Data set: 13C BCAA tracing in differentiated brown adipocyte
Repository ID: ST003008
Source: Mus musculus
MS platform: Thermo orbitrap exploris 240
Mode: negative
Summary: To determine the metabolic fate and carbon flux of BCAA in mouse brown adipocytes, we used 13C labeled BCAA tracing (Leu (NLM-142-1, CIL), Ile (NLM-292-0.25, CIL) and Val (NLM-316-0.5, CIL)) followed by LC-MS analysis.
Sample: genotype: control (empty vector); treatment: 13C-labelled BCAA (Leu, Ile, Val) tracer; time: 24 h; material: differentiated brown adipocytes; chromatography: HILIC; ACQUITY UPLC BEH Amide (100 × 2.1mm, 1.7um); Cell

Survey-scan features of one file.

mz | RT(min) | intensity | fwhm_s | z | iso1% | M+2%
195.0318 | 0.93 | 2.5e5 | 10 | - | - | -
173.0721 | 0.93 | 1.7e5 | 6 | - | - | -
223.0613 | 0.93 | 1.7e5 | 4 | - | - | -
247.0648 | 0.93 | 1.5e5 | 4 | - | - | -
127.0039 | 0.93 | 1.4e5 | 8 | - | - | -
181.0273 | 0.93 | 1.2e5 | 8 | - | - | -
113.0075 | 0.93 | 1.1e5 | 20 | - | - | -
235.9701 | 0.93 | 8.7e4 | 10 | - | - | -
210.0621 | 0.93 | 8.1e4 | 12 | - | - | -
307.1089 | 0.93 | 7.7e4 | 5 | - | - | -
293.0619 | 0.93 | 7.6e4 | 6 | - | - | -
83.0251 | 0.93 | 7.5e4 | 10 | - | - | -
187.0422 | 0.95 | 6.0e5 | 35 | - | - | -
203.9625 | 0.95 | 4.5e5 | 8 | - | - | -
307.1765 | 0.95 | 4.4e5 | 4 | - | - | -
286.1241 | 0.95 | 2.8e5 | 4 | - | - | -
95.9523 | 0.95 | 2.6e5 | 13 | - | - | -
299.0822 | 0.95 | 2.3e5 | 9 | - | - | -
205.9595 | 0.95 | 2.2e5 | 17 | - | - | -
372.0980 | 0.95 | 1.7e5 | 8 | - | - | -
375.1437 | 0.95 | 1.7e5 | 7 | - | - | -
361.0319 | 0.95 | 1.6e5 | 8 | - | - | -
383.2382 | 0.95 | 1.5e5 | 4 | - | - | -
186.0176 | 0.95 | 1.5e5 | 4 | - | - | -
231.0430 | 0.95 | 1.5e5 | 4 | - | - | -
227.0329 | 0.95 | 1.5e5 | 7 | - | - | -
281.1339 | 0.95 | 1.5e5 | 3 | - | - | -
71.0139 | 0.95 | 1.5e5 | 6 | - | - | -
369.1237 | 0.95 | 1.3e5 | 7 | - | - | -
293.1607 | 0.95 | 1.2e5 | 5 | - | - | -
121.0313 | 0.95 | 8.1e4 | 11 | - | - | -
175.0683 | 0.95 | 7.6e4 | 8 | - | - | -
193.0345 | 0.96 | 8.2e5 | 9 | - | - | -
214.0333 | 0.96 | 6.5e5 | 10 | - | - | -
334.9023 | 0.96 | 5.7e5 | 3 | - | - | -
332.9052 | 0.96 | 4.7e5 | 3 | - | - | -
233.0530 | 0.96 | 3.3e5 | 9 | - | - | -
207.0873 | 0.96 | 2.3e5 | 8 | - | - | -
286.1179 | 0.96 | 1.9e5 | 4 | - | - | -
482.2948 | 0.96 | 1.4e5 | 9 | - | - | -
278.0122 | 0.96 | 1.4e5 | 9 | - | - | -
189.0115 | 0.96 | 1.3e5 | 8 | - | - | -
439.1662 | 0.96 | 1.3e5 | 7 | - | - | -
135.1098 | 0.96 | 8.4e4 | 7 | - | - | -
135.1046 | 0.96 | 7.7e4 | 5 | - | - | -
293.0656 | 0.96 | 7.6e4 | 7 | - | - | -
211.0588 | 0.97 | 1.0e6 | 10 | 1 | 10 | -
203.0742 | 0.97 | 7.4e5 | 4 | - | - | -
106.0776 | 0.97 | 6.2e5 | 9 | - | - | -
309.1151 | 0.97 | 5.8e5 | 6 | - | - | -
292.1378 | 0.97 | 4.6e5 | 5 | - | - | -
281.1008 | 0.97 | 4.5e5 | 6 | - | - | -
445.1858 | 0.97 | 3.9e5 | 5 | - | - | -
303.0949 | 0.97 | 3.9e5 | 7 | - | - | -
231.0638 | 0.97 | 3.1e5 | 9 | - | - | -
187.0145 | 0.97 | 2.9e5 | 10 | - | - | -
457.3031 | 0.97 | 1.7e5 | 8 | - | - | -
209.0086 | 0.97 | 1.6e5 | 9 | - | - | -
428.0978 | 0.97 | 1.5e5 | 3 | - | - | -
335.1715 | 0.97 | 1.4e5 | 10 | - | - | -
219.0502 | 0.97 | 1.2e5 | 8 | - | - | -
351.0991 | 0.97 | 1.2e5 | 6 | - | - | -
363.0290 | 0.97 | 1.2e5 | 8 | - | - | -
345.0790 | 0.97 | 9.9e4 | 6 | - | - | -
225.0436 | 0.97 | 8.1e4 | 7 | - | - | -
133.0692 | 0.99 | 5.4e5 | 8 | - | - | -
451.2059 | 0.99 | 3.6e5 | 5 | - | - | -
236.0274 | 0.99 | 2.8e5 | 10 | - | - | -
378.1182 | 0.99 | 2.0e5 | 7 | - | - | -
273.1109 | 0.99 | 1.8e5 | 8 | - | - | -
461.1600 | 0.99 | 1.8e5 | 4 | - | - | -
89.0429 | 0.99 | 1.8e5 | 8 | - | - | -
216.0756 | 0.99 | 1.7e5 | 10 | - | - | -
355.0106 | 0.99 | 1.7e5 | 14 | - | - | -
305.0313 | 0.99 | 1.6e5 | 8 | - | - | -
178.9230 | 0.99 | 1.3e5 | 12 | - | - | -
225.9269 | 0.99 | 1.3e5 | 9 | - | - | -
204.9245 | 0.99 | 1.2e5 | 29 | - | - | -
249.0982 | 0.99 | 1.0e5 | 7 | - | - | -
277.0877 | 0.99 | 1.0e5 | 5 | - | - | -
202.0499 | 0.99 | 8.7e4 | 7 | - | - | -
121.9997 | 0.99 | 8.5e4 | 15 | - | - | -
124.9716 | 1.00 | 6.4e5 | 6 | - | - | -
129.0528 | 1.00 | 5.8e5 | 10 | - | - | -
222.9127 | 1.00 | 3.4e5 | 5 | - | - | -
224.9097 | 1.00 | 3.2e5 | 5 | - | - | -
101.0608 | 1.00 | 2.9e5 | 10 | - | - | -
180.9199 | 1.00 | 1.3e5 | 4 | - | - | -
197.9329 | 1.00 | 7.7e4 | 10 | - | - | -
129.0480 | 1.00 | 7.6e4 | 9 | - | - | -
148.0404 | 1.02 | 5.5e5 | 18 | - | - | -
135.0815 | 1.02 | 4.2e5 | 8 | - | - | -
129.0921 | 1.02 | 2.2e5 | 6 | - | - | -
135.0881 | 1.02 | 2.0e5 | 8 | - | - | -
281.0410 | 1.02 | 1.9e5 | 6 | - | - | -
311.1446 | 1.02 | 1.5e5 | 8 | - | - | -
180.0666 | 1.02 | 1.4e5 | 10 | - | - | -
135.0955 | 1.02 | 1.3e5 | 8 | - | - | -
95.0251 | 1.02 | 1.3e5 | 10 | - | - | -
393.8822 | 1.02 | 1.0e5 | 12 | - | - | -
